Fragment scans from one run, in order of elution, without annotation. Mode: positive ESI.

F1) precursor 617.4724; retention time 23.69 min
604.4133,15
603.4087,100
559.3828,3
491.2855,20
397.2420,2
365.2605,3
332.2315,3
331.2216,27
329.1914,2
327.2010,4
321.2375,12
309.2045,8
303.2223,3
291.2400,3
277.2109,20
165.0869,4
133.0896,2
121.0619,7

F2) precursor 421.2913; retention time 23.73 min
419.2721,100
405.2769,12
403.2328,9
386.2770,9
364.1929,7
363.1659,8
323.1584,12
304.1685,8
303.2003,7
289.1183,8
268.1890,7
265.0338,8
251.2106,7
109.0970,13
105.0659,25
95.0845,9
92.0571,10
91.0520,15

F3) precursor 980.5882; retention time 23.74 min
967.5323,95
964.5229,87
963.5356,82
938.0935,77
921.4780,67
661.3658,72
629.3790,100
584.3560,69
541.1691,84
476.2608,75
422.1633,70
417.1683,70
409.8862,70
357.1908,67
338.0620,69
335.1521,97
321.1473,84
307.2115,97

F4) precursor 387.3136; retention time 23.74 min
385.2563,39
368.3153,62
351.2056,42
348.2039,50
335.2917,41
327.3085,32
326.2902,32
291.2368,50
185.1448,36
137.0926,72
135.1151,32
111.1134,37
109.1050,76
107.0815,67
105.0656,100
98.9086,32
98.0592,55
91.0561,68

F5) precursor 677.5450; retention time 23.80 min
675.4628,5
674.4653,5
660.4156,5
658.3969,5
629.4633,5
542.3064,5
535.4687,7
409.2879,5
395.2755,5
393.2784,9
384.3293,5
355.2570,9
338.2024,5
313.2179,5
307.2269,5
292.2550,11
291.2435,100
109.1104,6

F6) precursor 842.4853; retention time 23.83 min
677.4533,32
467.3235,32
444.2739,31
431.2438,36
426.1237,40
425.1449,41
415.1154,31
407.1081,48
384.3330,60
383.3325,100
371.2374,48
348.1859,37
326.1037,34
307.2541,91
303.1516,33
263.1131,36
119.0297,32
101.0206,87

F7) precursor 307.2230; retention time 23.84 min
307.2203,100
305.2057,20
289.2279,16
288.2133,30
287.2458,16
275.0899,15
260.0560,11
211.1465,9
143.9671,7
113.0988,16
111.0768,20
109.0943,20
107.0844,14
106.0705,18
95.0811,22

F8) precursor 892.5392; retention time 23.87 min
829.3511,80
766.5936,76
613.4059,76
595.4639,65
580.4421,71
467.2939,64
443.2762,69
438.1415,67
430.1328,65
365.2622,71
361.2769,96
355.1040,67
351.2050,84
337.1259,67
319.2430,69
313.2240,75
307.0630,100
97.0107,78

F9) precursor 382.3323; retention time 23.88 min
380.2559,69
366.1582,57
365.3404,47
363.2791,64
350.0915,48
347.2651,55
344.1150,49
343.1364,49
295.2246,55
289.2768,52
275.2015,48
274.3162,49
267.2372,61
262.2654,48
258.1043,55
132.0982,90
107.0879,100
91.0518,69

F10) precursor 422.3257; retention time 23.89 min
420.2691,100
369.2892,44
359.2862,33
352.1764,39
347.1025,46
333.2596,46
313.1035,41
307.2566,38
296.2415,37
288.1430,34
285.1725,37
281.0767,39
131.0895,36
110.0721,33
109.0971,78
107.0825,82
106.0713,49
105.0694,92

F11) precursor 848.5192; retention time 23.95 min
848.5101,30
833.4883,13
832.5146,20
800.5475,9
601.1988,9
565.1691,8
559.4252,11
541.4197,9
538.2333,9
520.1984,8
476.2885,14
459.2564,13
456.2978,9
451.2754,8
291.2323,29
131.0890,10
122.0624,9
105.0651,100

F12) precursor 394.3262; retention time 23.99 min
394.3235,92
392.3123,12
358.2338,18
357.2941,8
352.3216,7
323.2323,10
312.2576,7
307.2244,7
294.3301,8
255.2031,8
135.1152,8
133.0908,8
127.0602,10
120.0789,8
105.0689,100
104.0446,9
103.0443,7
95.0849,9

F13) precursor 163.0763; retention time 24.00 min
147.3722,12
143.4987,20
105.0648,100
103.3059,15
103.0511,14

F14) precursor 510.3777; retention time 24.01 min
510.3709,3
457.3269,6
374.2749,3
373.2686,17
357.2704,3
356.2636,23
355.2601,100
337.2487,3
119.0833,4
109.0973,2
107.0855,3
105.0660,2
95.0830,2

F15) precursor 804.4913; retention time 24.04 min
804.4830,82
789.4623,60
788.4641,35
787.4468,52
748.1685,21
693.4326,37
684.4085,24
674.1659,15
669.4131,22
551.4866,17
516.3359,18
515.3228,100
418.2409,15
414.2670,37
413.2605,38
349.8689,15
107.0801,16
105.0675,96

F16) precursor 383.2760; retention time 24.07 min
381.2631,47
367.3166,38
343.0596,29
341.2094,29
321.0805,32
314.1819,25
313.2719,31
310.1662,40
293.1594,32
286.2398,31
279.2297,26
275.1861,25
271.1535,51
147.1033,32
121.0633,27
111.0364,100
109.0983,39
96.0453,37

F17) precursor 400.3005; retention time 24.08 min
398.3399,17
397.2813,4
384.2608,7
383.2769,15
382.3216,9
295.2238,5
278.2168,8
277.2129,5
272.1574,26
271.1533,100
269.1180,4
165.0836,4
121.0682,4
119.0859,4
110.1036,6
103.0453,12
99.0532,4
93.0606,5

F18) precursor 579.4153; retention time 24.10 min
579.4173,100
559.3965,3
559.2130,2
507.4295,2
505.3154,2
468.2576,2
413.2737,1
348.8638,2
322.9600,2
308.2715,2
307.2594,2
297.2054,3
295.1875,3
293.2860,2
293.1615,2
291.2475,3
279.1953,2
115.0698,4

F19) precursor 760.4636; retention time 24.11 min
760.4624,100
745.4407,8
744.4412,30
743.6876,8
743.4307,64
640.3687,13
639.3643,18
603.4054,7
549.3274,12
533.3087,8
515.3230,10
446.3007,8
442.9342,8
353.2110,7
342.2780,7
335.2093,7
225.1144,9
105.0667,69

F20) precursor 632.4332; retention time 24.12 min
632.4300,100
630.4302,17
616.4210,26
615.3937,33
613.3685,10
612.3434,6
586.8424,7
545.4554,6
495.2731,6
492.2800,8
491.2613,14
435.2437,8
377.1909,8
356.0696,6
339.2452,6
334.1857,9
291.2342,11
289.2188,13

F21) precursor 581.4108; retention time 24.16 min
579.8690,2
579.4184,100
579.1949,3
578.6378,3
578.3217,6
515.3163,3
399.3610,3
339.2185,2
335.2116,3
325.2224,3
322.1548,2
317.7018,2
313.2029,4
307.2660,6
291.2446,5
277.1978,3
263.2231,3
121.1149,2

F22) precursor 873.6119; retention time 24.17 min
858.5876,56
857.5926,100
839.5723,35
821.5680,29
645.1216,24
605.3965,21
587.3682,23
554.4072,25
542.1776,23
538.2627,21
414.2877,61
413.2715,62
339.2502,36
338.2545,27
337.2613,41
333.7702,23
329.1693,23
316.1006,23

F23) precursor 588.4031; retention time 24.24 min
586.4047,28
585.4419,15
580.3876,15
572.3759,81
571.3840,100
570.4193,14
551.4614,15
448.2635,25
447.2545,66
371.2367,14
326.2774,13
315.2086,22
311.2612,13
291.2395,27
289.2082,23
279.2118,14
125.0944,13
122.0634,19

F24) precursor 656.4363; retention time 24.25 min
654.3564,82
653.4158,98
637.3826,63
599.4317,62
541.3539,80
485.3645,60
425.2039,62
421.2185,57
409.2848,99
379.2874,100
359.2380,60
335.2415,81
330.7352,72
310.1701,56
135.0747,60
133.0824,81
111.1178,58
96.0273,56

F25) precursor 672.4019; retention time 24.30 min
672.4035,70
670.4066,27
669.4843,19
659.4296,50
657.3693,24
656.3714,50
655.3816,88
552.3353,33
551.3118,100
447.2552,24
421.2465,17
419.2357,18
393.2196,17
369.2341,22
343.1328,18
283.1870,25
121.0536,21
105.0714,87

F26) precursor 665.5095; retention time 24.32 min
663.3704,7
649.4430,6
648.4438,14
647.4297,33
630.4797,24
629.4637,47
613.4451,8
612.4739,16
611.4645,44
594.4716,10
593.4514,18
421.2290,19
375.2871,7
374.2782,6
373.2747,54
365.2329,8
356.2592,31
355.2621,100

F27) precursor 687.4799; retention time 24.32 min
687.4772,100
685.4178,4
670.5018,4
627.3535,3
529.3541,5
511.3627,4
441.2623,4
440.1154,4
431.2905,7
425.3341,4
413.2663,4
400.2610,5
399.3785,3
399.2388,23
393.2933,4
392.2919,4
297.2057,4
291.2280,4

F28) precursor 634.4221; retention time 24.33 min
634.4195,36
632.4219,100
631.4015,29
615.4124,36
441.3001,25
358.2849,26
345.2800,24
338.0882,32
335.2367,25
331.2188,36
330.7463,32
317.2093,23
315.2341,32
307.2077,42
291.2380,44
273.2188,35
172.1398,23
130.0364,30

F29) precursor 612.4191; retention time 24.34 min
610.4197,73
405.2707,29
399.3153,36
394.3059,29
371.7130,29
366.2708,36
365.2557,36
335.2467,40
324.2515,33
323.2351,48
316.1863,35
314.2134,41
313.2240,34
300.1826,50
292.2353,34
291.2246,100
107.0860,46
105.0781,30

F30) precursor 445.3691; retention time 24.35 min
443.2800,23
428.3439,20
427.3188,30
425.3125,17
399.2511,36
391.2546,16
385.3513,19
331.2159,26
321.2360,23
316.1801,18
315.1793,100
313.2637,16
309.2306,21
305.2075,16
303.1463,16
299.1609,30
251.1297,19
107.0458,19

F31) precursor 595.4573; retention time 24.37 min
593.4337,100
592.4465,34
493.3101,18
458.2955,35
457.3095,27
417.3292,26
413.2131,20
399.3264,32
328.1886,18
325.2225,28
324.2670,23
316.1071,21
311.2238,26
308.2263,33
307.2169,46
251.1893,25
107.0487,19
97.0599,18

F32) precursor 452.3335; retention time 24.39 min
450.3009,11
436.2763,5
417.3595,5
415.2952,5
359.2766,11
358.2810,29
357.8332,4
357.2744,100
340.3029,5
339.2762,13
314.2763,4
311.2596,6
299.1550,5
281.2671,4
119.0869,6
107.0804,5
101.0508,4
95.0765,6

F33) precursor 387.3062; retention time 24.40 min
369.3219,44
351.2946,33
324.3294,31
324.1265,34
313.2256,31
305.1062,24
297.1441,29
276.1737,27
250.8040,45
169.1504,25
129.0462,28
115.1007,28
111.1067,26
111.0621,37
109.0968,100
107.0816,35
95.0818,68
93.0670,27

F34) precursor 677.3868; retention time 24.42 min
677.3932,100
675.4643,9
663.4914,15
660.4376,14
659.4155,10
535.2980,8
533.2737,26
398.2921,13
397.3054,42
387.2461,11
381.2895,13
329.1911,8
292.2581,7
291.2418,39
283.2422,8
263.0761,8
175.1159,7
133.1010,9

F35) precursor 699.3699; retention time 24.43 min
699.3680,100
697.6047,3
697.3589,3
694.5618,2
684.4835,3
679.3825,6
663.4854,8
573.3721,3
447.2300,3
439.3120,3
430.8971,2
415.2472,4
409.2883,19
367.2716,3
316.1079,3
303.0594,4
250.1031,2
109.1042,2

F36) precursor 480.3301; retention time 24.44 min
480.3250,63
459.4518,22
418.2129,32
343.2205,40
343.1210,42
341.1895,29
323.1806,29
307.2279,24
304.0627,22
302.1283,23
291.2260,100
177.1259,22
132.0463,22
119.0808,37
118.0898,40
109.1001,31
107.0722,35
106.0630,21

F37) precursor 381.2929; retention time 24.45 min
381.2925,100
379.2797,6
366.2310,12
364.3055,5
354.1543,3
347.2035,3
336.1537,3
324.2135,3
323.1851,4
300.0222,4
291.1502,3
287.0258,3
279.1169,3
206.1128,5
171.1120,3
126.0362,6
111.0602,4
103.0728,3

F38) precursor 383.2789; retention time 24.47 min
383.2745,47
381.2937,100
367.2701,17
366.2400,77
365.3097,12
343.2245,9
341.7908,8
337.2270,8
279.1109,9
277.1939,11
271.1558,16
243.2594,8
224.9039,12
135.9630,11
126.0321,18
111.0812,10
102.0916,10
91.0610,9

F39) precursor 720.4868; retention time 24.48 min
720.4852,100
718.5302,4
717.4623,4
704.6661,3
704.4697,13
703.4665,27
621.3105,3
580.5240,3
409.2825,7
361.2368,6
338.0969,4
333.2348,3
289.2548,3
131.1026,2
130.0420,3
121.0685,5
104.9840,5
96.0402,3

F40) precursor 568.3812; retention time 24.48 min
566.4136,24
515.3656,24
443.3069,42
425.2835,19
409.2990,32
397.2269,24
317.2554,42
315.1950,19
309.1670,24
306.9502,20
292.2238,36
291.2311,100
289.2449,19
270.0307,34
191.1167,21
121.0651,32
107.0665,37
100.0701,18

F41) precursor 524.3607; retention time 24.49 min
524.3584,39
522.3394,41
521.3774,32
481.3731,27
453.2650,18
433.2908,21
395.2278,33
372.2818,18
335.2695,36
327.2048,30
317.2339,21
317.0357,21
295.1933,18
291.2306,100
289.2638,18
133.0775,35
121.0588,21
103.0474,44

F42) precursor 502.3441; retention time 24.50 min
483.3401,51
482.3663,41
441.3311,67
411.2893,33
365.2855,41
360.1964,71
349.1441,33
331.2607,39
315.1835,33
299.2342,39
297.1907,36
291.2246,55
289.2114,81
158.9698,35
133.0914,98
121.0592,100
95.0801,33
93.0616,53

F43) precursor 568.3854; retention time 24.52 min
565.3611,15
535.3071,14
504.2962,12
430.2992,12
425.3004,24
414.2982,14
397.2542,18
377.2563,15
353.2329,19
335.2481,23
309.2068,16
293.2021,12
291.2296,100
270.0285,32
265.1743,19
133.0900,21
105.0687,12
91.0498,12

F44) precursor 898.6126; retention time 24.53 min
883.5720,72
730.5592,89
691.1024,83
635.0317,74
599.2157,69
595.3665,100
584.1183,76
528.3412,76
492.2555,78
482.1535,76
455.2979,89
381.2990,69
373.2853,70
303.0767,81
292.2305,83
285.0555,74
185.0154,72
121.0529,78

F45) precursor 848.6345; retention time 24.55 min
832.5929,100
675.3143,33
569.1414,33
563.6363,30
465.3533,36
367.2661,52
355.0678,79
349.2379,52
348.1240,30
338.7095,36
336.2475,36
303.2973,42
292.2570,32
291.2987,31
291.2111,63
255.9585,36
175.1191,35
118.0871,33

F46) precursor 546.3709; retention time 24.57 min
543.4470,23
529.3366,28
527.3497,34
409.2884,35
377.2718,25
373.7456,22
335.2609,30
327.1855,27
309.1813,35
292.2314,34
291.2318,100
289.2120,39
121.0611,46
119.0878,43
107.0809,24
103.0501,22
93.0665,22
91.0450,23

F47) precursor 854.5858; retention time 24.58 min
839.5637,43
838.8158,36
838.5417,100
837.5630,27
797.3924,28
759.5792,33
685.3476,32
486.2246,29
471.2887,29
466.3155,28
442.2532,28
441.1783,26
371.2629,32
351.2218,41
336.2317,26
333.2539,30
318.2042,28
292.2780,33

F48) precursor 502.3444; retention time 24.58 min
500.3933,100
484.3492,19
459.2686,27
359.1927,52
343.1328,21
309.1764,29
306.9924,18
297.1581,19
296.0932,19
291.2277,80
291.1217,17
290.2162,25
277.2082,26
133.0841,30
131.0780,19
121.0666,48
119.0808,21
91.0524,20

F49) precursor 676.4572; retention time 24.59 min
676.4558,100
674.5018,6
673.3566,3
661.4523,4
660.4386,16
659.4319,41
598.3991,4
535.4716,5
535.3080,7
363.2124,4
355.2411,4
338.0943,3
333.2301,8
292.2453,5
291.2395,14
289.2093,6
117.0686,5
106.0901,4

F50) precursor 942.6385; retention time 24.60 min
911.7288,63
847.5378,50
808.5931,71
681.3682,50
663.2755,96
647.4974,54
482.1583,63
480.1519,54
469.1770,61
457.3031,71
456.2850,53
394.3404,54
381.3244,57
344.2177,61
292.2333,59
263.2299,51
137.0515,100
126.1098,47

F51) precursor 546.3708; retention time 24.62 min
544.3830,18
528.3506,15
527.3679,14
409.2812,20
403.2240,28
397.2537,13
353.2259,16
335.2445,34
323.1845,12
317.2395,23
292.2311,28
291.2253,100
289.2314,17
133.0861,26
131.0675,17
121.0612,33
105.0664,17
93.0662,17

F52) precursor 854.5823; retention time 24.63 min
854.5816,83
839.5611,88
838.5592,100
470.3085,40
465.3457,49
406.2823,40
397.2442,39
337.2377,37
333.0599,44
328.1953,40
292.2299,79
291.2313,47
290.2345,37
274.2189,40
270.0248,39
263.1443,46
134.0877,42
119.0828,40

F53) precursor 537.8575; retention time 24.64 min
536.3528,47
535.5923,30
535.3870,26
535.2393,27
518.3433,48
475.1127,28
371.2564,42
367.3407,27
357.2754,29
335.2181,42
291.2317,100
253.1753,25
134.0900,35
133.0754,40
122.0547,25
114.0887,30
105.0673,27
95.0803,27

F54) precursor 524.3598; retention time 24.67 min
524.3668,13
522.3355,9
522.1983,9
423.3062,9
353.2144,10
335.2574,20
327.1914,15
309.1787,18
291.2265,100
283.1770,14
273.2325,12
133.0818,22
132.0861,12
121.0661,48
119.0777,9
107.0780,15
103.0500,22
92.0497,9

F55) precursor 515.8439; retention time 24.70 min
514.3277,69
481.3662,37
454.3515,33
403.2157,38
401.1813,32
371.2357,38
347.1403,35
327.2519,34
323.2239,35
317.2182,70
309.2453,37
291.2329,100
271.1423,50
270.0325,47
265.1977,32
133.0874,80
109.0962,38
106.0628,35

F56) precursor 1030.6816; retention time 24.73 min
1030.6838,100
1013.6350,5
729.4165,3
645.3455,3
609.3286,3
447.2770,3
437.2843,3
410.3008,3
361.2874,3
344.1327,4
343.1356,4
312.1438,3
291.2250,15
270.0193,4
149.0947,3
133.0843,8
131.0650,3
121.0650,5

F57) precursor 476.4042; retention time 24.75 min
474.4023,24
456.3293,16
435.1291,36
417.2505,19
413.2216,16
403.2319,16
369.1620,15
359.1182,17
344.1194,19
343.1266,59
333.1931,15
293.2224,23
291.2094,20
290.2745,17
289.2101,15
139.0645,100
127.0725,65
112.0791,21

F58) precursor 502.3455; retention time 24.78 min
415.2502,7
359.2064,11
353.2180,8
335.2623,13
323.1780,7
309.1895,7
292.2298,20
291.2303,100
289.2378,7
273.2269,15
133.0828,48
131.0684,9
121.0602,54
117.0720,8
107.0763,9
105.0630,14
103.0543,7
91.0501,19

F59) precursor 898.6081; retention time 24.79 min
884.5632,96
651.3331,55
612.4140,57
601.4005,68
586.3188,60
564.3094,55
532.3729,57
516.4058,49
499.3170,48
422.3053,55
409.2975,53
402.1012,48
362.2699,56
343.1228,100
324.3011,64
308.1503,65
292.2447,51
274.0915,59

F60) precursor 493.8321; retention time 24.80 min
491.3002,23
479.1999,11
477.3283,12
416.3213,11
409.3144,13
359.1250,14
350.2903,17
332.1957,13
319.1299,11
291.2305,27
285.0980,12
279.1945,15
134.0938,14
133.0874,10
130.0395,100
121.0605,43
93.0637,11
89.0523,24

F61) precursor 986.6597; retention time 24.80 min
986.6604,100
971.6200,6
970.6241,7
848.7044,3
701.4175,4
665.2658,3
655.5764,4
609.1011,3
542.3235,3
510.4077,3
409.2734,3
343.1238,6
292.2226,5
291.2360,23
270.0513,3
175.1390,3
132.0691,3
121.0563,5

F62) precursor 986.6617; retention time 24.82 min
986.6568,100
977.6418,3
971.5918,5
970.6351,8
969.6147,7
898.5767,3
887.9158,4
844.4873,3
423.3220,3
343.1406,3
309.1785,3
292.2344,5
291.2386,8
289.2411,3
274.2066,6
133.0935,9
118.0887,3
103.0479,5

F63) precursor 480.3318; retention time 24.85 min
478.2757,11
451.2178,12
397.2568,13
343.2165,12
343.1259,39
335.2481,18
317.2411,14
309.1919,10
292.2270,34
291.2310,100
133.0878,39
131.0723,14
122.0697,11
121.0613,75
117.0821,18
105.0683,24
103.0505,32
91.0478,18

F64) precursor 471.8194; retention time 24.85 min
469.4881,46
454.3544,44
453.3386,74
439.1309,40
435.3255,46
380.2385,41
315.1660,45
309.1884,38
305.2179,45
301.2056,43
152.0790,38
143.0813,42
133.0813,40
121.0512,41
111.1089,41
105.0673,41
95.0808,100
91.0499,58

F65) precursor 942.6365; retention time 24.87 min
928.6064,18
927.6331,47
926.5975,25
662.3878,13
642.2969,17
641.2827,18
499.2792,12
481.3275,13
407.2149,14
384.1429,28
360.1279,12
344.1295,27
343.1302,100
336.2577,24
292.2438,48
291.2299,29
263.1859,23
121.0673,21

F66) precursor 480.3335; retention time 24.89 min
480.3295,11
459.2841,19
441.2583,12
415.2481,14
353.2173,11
343.1241,11
341.1928,10
335.2533,27
292.2366,27
291.2291,100
265.1600,12
133.0838,55
131.0741,17
121.0613,83
105.0666,19
104.0578,12
103.0522,28
91.0468,15

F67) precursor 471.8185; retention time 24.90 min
469.3214,57
453.2250,54
435.3272,62
424.7005,51
415.2135,53
358.2037,50
343.1354,67
318.0719,47
317.2344,48
291.2274,93
277.2032,49
265.1684,46
263.3091,50
133.0773,100
113.0484,59
105.0786,65
104.0481,77
89.0559,47

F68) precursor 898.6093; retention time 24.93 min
898.6190,24
883.5698,31
882.5818,100
691.3977,15
609.4657,17
551.2324,19
509.3930,18
496.3658,15
372.0953,20
354.3652,18
343.1399,35
341.2028,15
293.2306,17
292.2354,27
291.2279,63
273.0575,15
147.1354,15
133.0768,28

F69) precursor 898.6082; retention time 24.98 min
885.5544,15
884.6165,20
883.5876,100
882.5867,86
581.4078,16
556.4163,13
508.7673,14
344.1370,17
343.1374,19
317.2391,18
292.2261,22
291.2349,36
283.1819,14
134.0936,16
121.0641,32
120.0022,15
92.0525,16
91.0521,14

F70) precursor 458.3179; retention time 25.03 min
439.3022,16
335.2577,18
323.2430,12
317.2456,15
316.1850,13
315.1786,83
292.2305,24
291.2309,100
289.2321,11
273.2135,11
133.0826,47
131.0738,9
121.0624,99
119.0786,14
105.0721,12
104.0588,11
103.0497,19
91.0492,28

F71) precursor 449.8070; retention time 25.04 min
447.3145,38
430.1072,35
417.3193,27
405.3403,27
398.2929,28
385.2383,29
382.0264,31
363.2428,29
349.0490,27
317.1016,27
278.1994,26
133.0832,100
111.0944,36
110.0835,27
105.0692,50
104.0552,39
103.0457,59
91.0481,42

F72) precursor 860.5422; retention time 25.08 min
740.2416,66
728.4688,100
657.4325,63
643.3973,80
591.5329,86
562.3574,81
506.0819,73
463.3416,88
463.2238,71
453.2863,73
423.2972,76
327.1333,75
320.1672,63
301.9468,66
297.0658,95
260.2445,73
137.1214,68
123.1166,66

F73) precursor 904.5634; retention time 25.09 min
813.4520,19
772.5060,32
771.4682,100
754.3838,19
643.8781,21
641.3829,18
629.4277,19
589.4253,22
573.4094,20
539.4958,22
520.1666,18
469.3249,18
423.3134,18
408.3272,18
353.2635,26
349.2531,20
315.1976,18
310.1061,20

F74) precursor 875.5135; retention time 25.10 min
861.3518,55
859.6736,55
816.5214,63
703.0413,100
606.3381,61
597.3376,66
578.0859,71
507.0296,55
474.5029,60
413.0965,68
385.3951,55
369.9479,56
317.1201,56
300.2966,73
299.2435,100
272.0257,63
270.0443,65
179.1853,65

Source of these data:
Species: Bacteria (unidentified marine isolate)
Acquired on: micrOTOF-Q II
Sample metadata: extract: ethyl acetate; insecticidal activity class: C; medium: A1 liquid medium; material: bacterial culture extract; method: C18 reverse phase, ESI positive, micrOTOF-Q II
Dataset: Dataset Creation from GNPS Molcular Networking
